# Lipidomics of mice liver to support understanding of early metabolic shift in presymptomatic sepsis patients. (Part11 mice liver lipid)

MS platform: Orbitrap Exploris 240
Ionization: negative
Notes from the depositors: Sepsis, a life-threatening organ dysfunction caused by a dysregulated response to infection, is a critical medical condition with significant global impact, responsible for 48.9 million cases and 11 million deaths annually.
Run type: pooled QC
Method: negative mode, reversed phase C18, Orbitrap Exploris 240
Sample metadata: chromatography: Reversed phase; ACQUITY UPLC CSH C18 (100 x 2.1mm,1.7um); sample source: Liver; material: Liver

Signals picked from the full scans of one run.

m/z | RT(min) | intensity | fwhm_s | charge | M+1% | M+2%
989.210 | 8.01 | 4.1e5 | 7 | - | - | -
1078.111 | 8.01 | 4.0e5 | 11 | - | - | -
238.063 | 8.01 | 3.8e5 | 8 | - | - | -
1034.157 | 8.01 | 3.5e5 | 10 | 1 | 81 | 86
248.900 | 8.01 | 3.4e5 | 6 | - | - | -
238.312 | 8.01 | 3.2e5 | 8 | - | - | -
237.805 | 8.01 | 2.9e5 | 7 | - | - | -
227.496 | 8.01 | 2.9e5 | 9 | - | - | -
1037.212 | 8.01 | 2.9e5 | 9 | 1 | 83 | -
1089.185 | 8.01 | 2.7e5 | 10 | - | - | -
238.562 | 8.01 | 2.1e5 | 6 | - | - | -
299.043 | 8.03 | 1.5e6 | 8 | 1 | 23 | -
1048.117 | 8.03 | 5.9e5 | 7 | 1 | 104 | -
787.165 | 8.03 | 5.8e5 | 7 | 1 | 77 | -
1053.113 | 8.03 | 4.8e5 | 6 | 1 | 91 | -
1090.182 | 8.03 | 3.6e5 | 7 | - | - | -
227.493 | 8.03 | 3.3e5 | 10 | - | - | -
953.433 | 8.03 | 2.8e5 | 9 | - | - | -
1033.091 | 8.04 | 9.9e5 | 17 | - | - | -
895.485 | 8.04 | 8.7e5 | 9 | - | - | -
1027.196 | 8.04 | 7.7e5 | 13 | - | - | -
1079.113 | 8.04 | 5.1e5 | 10 | 1 | 70 | -
996.198 | 8.04 | 3.8e5 | 9 | - | - | -
1065.115 | 8.04 | 3.4e5 | 8 | - | - | -
297.036 | 8.04 | 3.3e5 | 7 | - | - | -
315.057 | 8.04 | 3.1e5 | 8 | - | - | -
1012.231 | 8.04 | 2.7e5 | 8 | - | - | -
1082.113 | 8.04 | 2.6e5 | 5 | - | - | -
580.071 | 8.05 | 9.2e5 | 9 | - | - | -
900.497 | 8.05 | 7.2e5 | 11 | - | - | -
203.074 | 8.05 | 6.6e5 | 14 | - | - | -
1022.126 | 8.05 | 3.4e5 | 5 | - | - | -
878.588 | 8.05 | 2.6e5 | 8 | - | - | -
203.082 | 8.06 | 6.2e5 | 15 | - | - | -
1045.117 | 8.06 | 6.1e5 | 12 | - | - | -
840.576 | 8.06 | 4.9e5 | 7 | - | - | -
822.481 | 8.06 | 4.4e5 | 12 | - | - | -
1025.444 | 8.06 | 2.1e5 | 5 | - | - | -
887.565 | 8.07 | 1.7e6 | 8 | 1 | 51 | 22
962.468 | 8.07 | 8.7e5 | 10 | 1 | 70 | -
937.181 | 8.07 | 6.0e5 | 8 | 1 | 90 | 69
1090.106 | 8.07 | 3.4e5 | 12 | - | - | -
896.484 | 8.07 | 2.7e5 | 12 | - | - | -
894.481 | 8.08 | 1.6e6 | 10 | - | - | -
201.071 | 8.08 | 5.8e5 | 8 | - | - | -
862.490 | 8.08 | 3.9e5 | 12 | - | - | -
744.210 | 8.09 | 8.8e5 | 9 | - | - | -
811.127 | 8.09 | 6.0e5 | 10 | - | - | -
841.579 | 8.09 | 3.1e5 | 8 | - | - | -
804.197 | 8.09 | 2.1e5 | 8 | - | - | -
653.087 | 8.11 | 1.3e6 | 9 | 1 | 51 | 45
671.098 | 8.11 | 1.2e6 | 8 | - | - | -
744.051 | 8.11 | 1.2e6 | 8 | 1 | 71 | -
901.500 | 8.11 | 4.2e5 | 13 | - | - | -
773.534 | 8.11 | 4.1e5 | 8 | - | - | -
865.593 | 8.11 | 2.5e5 | 7 | - | - | -
1480.037 | 8.11 | 2.3e5 | 7 | - | - | -
892.173 | 8.12 | 8.6e5 | 12 | - | - | -
1021.128 | 8.12 | 2.7e5 | 7 | - | - | -
654.085 | 8.13 | 9.4e5 | 8 | - | - | -
746.224 | 8.13 | 3.7e5 | 9 | - | - | -
744.026 | 8.13 | 3.5e5 | 8 | - | - | -
908.149 | 8.13 | 3.1e5 | 10 | - | - | -
848.486 | 8.13 | 3.1e5 | 10 | - | - | -
925.077 | 8.14 | 7.5e5 | 10 | 1 | 79 | 45
805.197 | 8.14 | 2.4e5 | 9 | - | - | -
858.187 | 8.14 | 2.3e5 | 7 | - | - | -
934.106 | 8.15 | 1.3e6 | 8 | 1 | 63 | 37
859.184 | 8.15 | 8.2e5 | 8 | 1 | 75 | 99
672.100 | 8.15 | 7.9e5 | 8 | 1 | 57 | 33
964.551 | 8.15 | 3.1e5 | 10 | - | - | -
994.173 | 8.15 | 2.1e5 | 7 | - | - | -
923.078 | 8.17 | 9.5e5 | 10 | - | - | -
901.178 | 8.17 | 5.5e5 | 9 | 1 | 67 | -
812.128 | 8.17 | 4.5e5 | 10 | 1 | 80 | -
772.465 | 8.17 | 3.5e5 | 9 | - | - | -
812.474 | 8.17 | 2.8e5 | 9 | - | - | -
919.207 | 8.17 | 2.8e5 | 7 | - | - | -
924.078 | 8.18 | 1.1e6 | 10 | - | - | -
922.076 | 8.18 | 8.9e5 | 10 | - | - | -
852.574 | 8.19 | 1.4e6 | 16 | 1 | 51 | -
880.194 | 8.19 | 1.4e6 | 8 | 1 | 83 | 67
896.562 | 8.19 | 9.1e5 | 10 | - | - | -
912.454 | 8.19 | 7.3e5 | 10 | 1 | 45 | -
1145.093 | 8.19 | 3.5e5 | 8 | 1 | 84 | -
791.548 | 8.19 | 2.5e5 | 7 | - | - | -
971.223 | 8.19 | 2.0e5 | 6 | - | - | -
856.595 | 8.19 | 2.0e5 | 7 | - | - | -
974.422 | 8.19 | 1.9e5 | 8 | - | - | -
850.481 | 8.20 | 5.3e5 | 10 | 1 | 53 | -
1147.093 | 8.20 | 4.5e5 | 7 | 1 | 53 | -
1430.022 | 8.20 | 3.6e5 | 7 | 1 | 83 | -
788.524 | 8.20 | 3.6e5 | 9 | - | - | -
918.206 | 8.20 | 3.4e5 | 9 | - | - | -
818.547 | 8.20 | 3.4e5 | 10 | - | - | -
810.566 | 8.20 | 3.1e5 | 9 | 1 | 67 | -
876.478 | 8.20 | 2.6e5 | 9 | - | - | -
970.169 | 8.20 | 2.0e5 | 8 | - | - | -
1163.105 | 8.20 | 1.8e5 | 5 | 1 | 111 | -
879.194 | 8.21 | 1.5e6 | 9 | - | - | -
